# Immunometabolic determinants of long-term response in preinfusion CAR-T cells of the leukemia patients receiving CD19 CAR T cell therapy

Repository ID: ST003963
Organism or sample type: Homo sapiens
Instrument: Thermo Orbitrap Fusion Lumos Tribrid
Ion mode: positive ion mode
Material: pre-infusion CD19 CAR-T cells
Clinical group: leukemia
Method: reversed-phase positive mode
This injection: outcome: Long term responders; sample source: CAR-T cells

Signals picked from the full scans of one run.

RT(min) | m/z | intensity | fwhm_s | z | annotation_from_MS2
6.03 | 186.2217 | 2.2e7 | 3 | 1 | Tributylamine, C12H27N [M+H]+
6.06 | 136.0613 | 3.6e6 | 9 | - | C5H6N5+
6.09 | 1200.2094 | 1.6e6 | 3 | 1 |
6.12 | 202.2147 | 2.2e8 | 3 | 1 |
6.12 | 142.1578 | 6.0e6 | 3 | 1 | C9H20N+
6.12 | 403.4225 | 5.3e6 | 2 | 1 |
6.26 | 136.0617 | 3.2e6 | 7 | - |
6.51 | 136.0617 | 3.2e6 | 14 | - |
6.55 | 136.0617 | 2.9e6 | 3 | - |
6.61 | 246.2429 | 2.2e6 | 3 | 1 | C14H32NO2+
6.66 | 136.0617 | 3.2e6 | 3 | - |
6.68 | 269.1568 | 3.1e6 | 33 | 1 | C15H25O2S+
6.87 | 226.1803 | 2.7e6 | 3 | 1 |
6.97 | 139.0752 | 2.1e6 | 7 | 1 |
7.00 | 136.0617 | 3.1e6 | 138 | - | Adenine, C5H5N5 [M+H]+
7.20 | 274.2742 | 5.6e6 | 3 | 1 |
7.22 | 230.2480 | 3.1e6 | 3 | 1 |
7.42 | 228.1960 | 2.2e6 | 5 | 1 | C13H26NO2+
7.46 | 239.1827 | 2.9e6 | 26 | - |
7.47 | 257.1931 | 6.8e6 | 29 | 1 |
7.47 | 299.2039 | 1.7e6 | 31 | - |
7.48 | 295.1702 | 3.6e6 | 38 | - |
7.56 | 281.1932 | 2.8e6 | 49 | - | C17H29OS+
7.57 | 158.1539 | 3.9e6 | 3 | 1 | C9H20NO+
7.68 | 387.1804 | 1.1e7 | 3 | 1 |
7.68 | 404.2069 | 3.3e6 | 3 | 1 | C22H30NO6+
7.68 | 409.1624 | 2.5e6 | 3 | 1 |
7.69 | 269.1932 | 3.6e6 | 30 | 1 | C16H29OS+
7.69 | 256.1806 | 2.3e6 | 37 | - |
7.72 | 255.1776 | 1.7e7 | 38 | - | C15H27OS+
7.84 | 282.2792 | 1.7e6 | 3 | 1 |
7.86 | 376.2597 | 5.7e7 | 3 | 1 | C21H34N3O3+
7.86 | 393.2863 | 1.6e7 | 3 | 1 |
7.86 | 449.3489 | 5.0e6 | 3 | 1 |
7.86 | 415.2118 | 1.7e6 | 3 | 1 |
7.97 | 338.3419 | 6.0e6 | 26 | 1 | FA 22:1 amide, C22H43NO [M+H]+
8.06 | 387.1933 | 1.0e7 | 3 | 1 |
8.06 | 409.1754 | 3.3e6 | 3 | 1 |
8.07 | 415.2118 | 6.9e7 | 3 | 1 |
8.07 | 432.2383 | 1.8e7 | 3 | 1 |
8.07 | 437.1936 | 9.7e6 | 4 | 1 |
8.07 | 119.0855 | 5.3e6 | 3 | 1 |
8.07 | 460.2696 | 3.6e6 | 3 | 1 | C26H38NO6+
8.07 | 281.1384 | 2.2e6 | 3 | 1 | C15H21O5+
8.07 | 473.2647 | 2.1e6 | 3 | 1 |
8.07 | 488.3009 | 1.8e6 | 3 | 1 |
8.07 | 453.1677 | 1.8e6 | 3 | 1 |
8.25 | 437.1937 | 5.4e6 | 6 | 1 |
8.28 | 400.3423 | 1.7e6 | 3 | 1 | CAR 16:0, C23H45NO4 [M+H]+
8.29 | 415.2118 | 1.1e7 | 6 | 1 |
8.46 | 437.1937 | 2.2e6 | 4 | 1 |
8.46 | 430.3893 | 1.8e6 | 4 | 1 | C25H52NO4+
8.55 | 284.3313 | 3.4e6 | 3 | 1 | C19H42N+
8.56 | 124.0869 | 1.8e6 | 2 | - |
8.59 | 524.3713 | 2.3e6 | 13 | 1 | LPC 18:0, C26H54NO7P [M+H]+
8.59 | 116.0525 | 2.1e6 | 3 | - |
8.59 | 502.2933 | 1.8e6 | 3 | 1 |
8.64 | 124.0869 | 2.1e6 | 2 | - |
8.68 | 116.0525 | 2.0e6 | 6 | - |
8.71 | 124.0869 | 3.0e6 | 2 | - |
8.73 | 116.0525 | 2.1e6 | 2 | - |
8.79 | 458.4207 | 1.9e6 | 4 | 1 | C27H56NO4+
8.81 | 124.0869 | 3.1e6 | 6 | - |
8.86 | 241.1983 | 4.1e7 | 33 | 1 |
8.86 | 116.0525 | 2.5e6 | 13 | 1 |
8.88 | 122.0964 | 1.7e6 | 8 | - | C8H12N+
8.96 | 122.0964 | 1.8e6 | 3 | - | C8H12N+
9.02 | 399.2508 | 8.9e6 | 3 | 1 | Tri(butoxyethyl)phosphate, C18H39O7P [M+H]+
9.11 | 111.0915 | 2.6e6 | 3 | - | C6H11N2+
9.11 | 126.1025 | 1.8e6 | 14 | - |
9.11 | 113.0708 | 1.6e6 | 5 | - |
9.15 | 340.3939 | 3.0e6 | 3 | 1 |
9.18 | 140.0817 | 2.2e6 | 12 | - | C6H10N3O+
9.18 | 111.0916 | 2.0e6 | 4 | - | C6H11N2+
9.20 | 760.5852 | 3.0e7 | 8 | 1 | PC 34:1, C42H82NO8P [M+H]+
9.20 | 734.5694 | 1.0e7 | 8 | 1 |
9.20 | 786.6008 | 7.2e6 | 8 | 1 | C44H85NO8P+
9.20 | 732.5543 | 7.1e6 | 8 | 1 |
9.20 | 782.5685 | 6.5e6 | 8 | 1 | C42H82NNaO8P+
9.20 | 758.5694 | 5.2e6 | 8 | 1 | C42H81NO8P+
9.20 | 756.5533 | 2.8e6 | 8 | 1 |
9.20 | 810.6000 | 2.0e6 | 8 | 1 | C46H84NO8P [M+H]+
9.20 | 122.0964 | 1.8e6 | 17 | - | C8H12N+
9.20 | 703.5753 | 1.7e6 | 8 | 1 |
9.21 | 806.5695 | 5.7e6 | 8 | 1 | C46H80NO8P [M+H]+
9.21 | 788.6146 | 3.6e6 | 6 | 1 |
9.21 | 815.6997 | 2.7e6 | 8 | 1 | SM 42:1;O2, C47H95N2O6P [M+H]+
9.21 | 813.6842 | 2.0e6 | 8 | 1 |
9.22 | 111.0916 | 1.9e6 | 3 | 1 | C6H11N2+
9.28 | 355.2844 | 1.8e6 | 3 | 1 |
9.33 | 126.1025 | 1.7e6 | 7 | - |
9.35 | 111.0916 | 4.1e6 | 3 | 1 | C6H11N2+
9.35 | 126.1025 | 2.4e6 | 2 | - |
9.35 | 112.0868 | 2.2e6 | 5 | - |
9.35 | 153.1135 | 2.1e6 | 4 | 1 | C7H13N4+
9.35 | 128.1181 | 1.8e6 | 12 | 1 | C6H14N3+
9.38 | 124.0869 | 5.3e7 | 3 | 1 | C6H10N3+
9.38 | 140.0817 | 5.4e6 | 6 | 1 | C6H10N3O+
9.38 | 113.0708 | 4.5e6 | 2 | 1 |
9.38 | 122.0713 | 2.2e6 | 16 | - | C6H8N3+
9.51 | 228.2323 | 4.5e6 | 4 | 1 | C14H30NO+
9.51 | 111.0916 | 4.2e6 | 9 | - | C6H11N2+
9.51 | 112.0868 | 3.0e6 | 9 | - |
9.51 | 126.1025 | 2.8e6 | 9 | 1 |
9.52 | 122.0964 | 2.1e6 | 16 | - |
9.56 | 110.0711 | 2.3e6 | 3 | - | C5H8N3+
9.57 | 122.0964 | 1.9e6 | 3 | - |
9.58 | 111.0916 | 2.4e6 | 4 | - | C6H11N2+
9.60 | 122.0713 | 2.2e6 | 4 | - | C6H8N3+
9.61 | 113.0708 | 2.5e6 | 6 | - |
9.62 | 228.2323 | 5.3e6 | 4 | 1 | C14H30NO+
9.64 | 111.0916 | 3.8e6 | 11 | - | C6H11N2+
9.65 | 122.0713 | 2.1e6 | 5 | - | C6H8N3+
9.65 | 136.0868 | 1.7e6 | 16 | - |
9.70 | 371.1013 | 4.4e6 | 3 | 1 |
9.70 | 223.0637 | 2.5e6 | 3 | - |
9.70 | 355.0701 | 2.2e6 | 4 | 1 |
9.70 | 297.0826 | 2.1e6 | 3 | 1 |
9.70 | 299.0618 | 1.8e6 | 3 | 1 |
9.71 | 463.1309 | 2.2e6 | 3 | 1 |
9.72 | 113.0708 | 2.8e6 | 10 | 1 | C5H9N2O+
9.74 | 336.3263 | 3.1e6 | 4 | 1 |
9.75 | 140.0817 | 3.6e6 | 8 | - | C6H10N3O+
9.75 | 125.0902 | 3.2e6 | 8 | - |
9.78 | 122.0713 | 2.4e6 | 9 | - | C6H8N3+
9.78 | 136.0868 | 2.0e6 | 11 | - |
9.81 | 637.3056 | 2.5e7 | 2 | 1 |
9.81 | 654.3322 | 7.5e6 | 3 | 1 |
9.81 | 110.0712 | 3.9e6 | 3 | - | C5H8N3+
9.81 | 710.3946 | 3.3e6 | 2 | 1 |
9.81 | 659.2874 | 1.8e6 | 3 | 1 |
9.82 | 126.1025 | 2.8e6 | 24 | - |
9.83 | 352.3211 | 9.0e6 | 4 | 1 | C22H38O2 [M+NH4]+
9.86 | 136.0617 | 2.2e6 | 18 | - | C5H6N5+
9.89 | 122.0713 | 2.9e6 | 10 | - | C6H8N3+
9.89 | 136.0868 | 2.0e6 | 4 | - |
9.91 | 111.0916 | 2.8e6 | 8 | - | C6H11N2+
9.92 | 113.0708 | 1.9e6 | 5 | - | C5H9N2O+
9.97 | 111.0916 | 4.9e6 | 2 | - | C6H11N2+
9.97 | 112.0868 | 3.6e6 | 35 | 1 |
9.97 | 126.1025 | 2.9e6 | 13 | - |
9.97 | 217.1196 | 1.8e6 | 2 | - |
9.97 | 150.1026 | 1.7e6 | 11 | - |
9.98 | 427.3030 | 4.6e6 | 3 | 1 |
9.98 | 387.3106 | 1.9e6 | 3 | 1 | C22H43O5+
10.01 | 113.0708 | 2.2e6 | 3 | - | C5H9N2O+
10.05 | 136.0868 | 1.9e6 | 16 | - | C7H10N3+
10.06 | 124.0869 | 3.5e7 | 12 | - | C6H10N3+
10.07 | 113.0708 | 2.2e6 | 5 | - | C5H9N2O+
10.12 | 110.0712 | 4.3e6 | 10 | 1 | C5H8N3+
10.13 | 136.0617 | 2.2e6 | 11 | - |
10.15 | 270.2792 | 3.5e6 | 3 | 1 |
10.19 | 110.0712 | 3.3e6 | 2 | - | C5H8N3+
10.24 | 367.2456 | 1.9e6 | 2 | - |
10.25 | 554.1761 | 2.1e6 | 4 | 1 |
10.28 | 111.0916 | 2.8e6 | 9 | - | C6H11N2+
10.28 | 113.0708 | 2.0e6 | 3 | - | C5H9N2O+
10.30 | 202.2164 | 9.0e6 | 22 | - | C12H28NO+
10.30 | 887.7663 | 1.7e6 | 9 | - |
10.31 | 354.3368 | 4.4e6 | 3 | 1 | C22H44NO2+
10.31 | 336.3263 | 2.4e6 | 3 | 1 | C22H42NO+
10.32 | 110.0712 | 4.0e6 | 12 | - | C5H8N3+
10.32 | 112.0868 | 3.5e6 | 4 | - |
10.32 | 217.1196 | 3.2e6 | 2 | 1 |
10.32 | 286.2561 | 2.1e6 | 23 | - |
10.32 | 124.0869 | 5.6e7 | 3 | 1 | C6H10N3+
10.32 | 268.2456 | 4.9e7 | 4 | 1 |
10.32 | 163.0977 | 5.5e6 | 4 | 1 | C8H11N4+
10.32 | 140.0817 | 4.1e6 | 3 | 1 | C6H10N3O+
10.32 | 113.0708 | 3.4e6 | 3 | 1 | C5H9N2O+
10.32 | 122.0713 | 3.3e6 | 5 | 1 | C6H8N3+
10.32 | 202.1086 | 3.2e6 | 25 | 1 |
10.32 | 123.0792 | 2.7e6 | 3 | - |
10.32 | 136.0868 | 2.5e6 | 3 | 1 | C7H10N3+
10.32 | 161.0821 | 2.1e6 | 6 | 1 | C8H9N4+
10.32 | 244.2456 | 2.0e6 | 8 | 1 |
10.32 | 179.0928 | 1.9e6 | 3 | - |
10.32 | 138.1024 | 1.6e6 | 7 | 1 | C7H12N3+
10.35 | 122.0964 | 2.1e6 | 23 | - |
10.39 | 226.1803 | 3.6e6 | 3 | 1 | C13H24NO2+
10.39 | 228.1959 | 2.3e6 | 3 | 1 |
10.40 | 138.1024 | 1.7e6 | 16 | - | C7H12N3+
10.47 | 136.0868 | 1.9e6 | 7 | - |
10.47 | 880.7962 | 3.0e6 | 7 | - |
10.47 | 776.2325 | 2.9e6 | 7 | 1 |
10.52 | 140.0817 | 2.4e6 | 31 | - | C6H10N3O+
10.52 | 136.0868 | 2.4e6 | 10 | - |
10.54 | 217.1196 | 2.5e6 | 2 | - |
10.54 | 865.7853 | 2.0e6 | 8 | 1 |
10.54 | 874.7856 | 1.9e6 | 9 | 1 |
10.60 | 217.1196 | 6.7e6 | 2 | - |
10.60 | 112.0868 | 5.9e6 | 2 | 1 | C5H10N3+
10.60 | 110.0712 | 5.1e6 | 12 | - | C5H8N3+
10.60 | 111.0916 | 4.3e6 | 2 | - | C6H11N2+
10.62 | 122.0964 | 1.8e6 | 3 | - |
10.63 | 113.0708 | 2.9e6 | 4 | - | C5H9N2O+
10.63 | 125.0902 | 2.6e6 | 10 | - |
10.67 | 122.0964 | 2.0e6 | 5 | - |
10.72 | 217.1196 | 7.2e6 | 2 | - |
10.72 | 112.0868 | 5.6e6 | 2 | 1 |
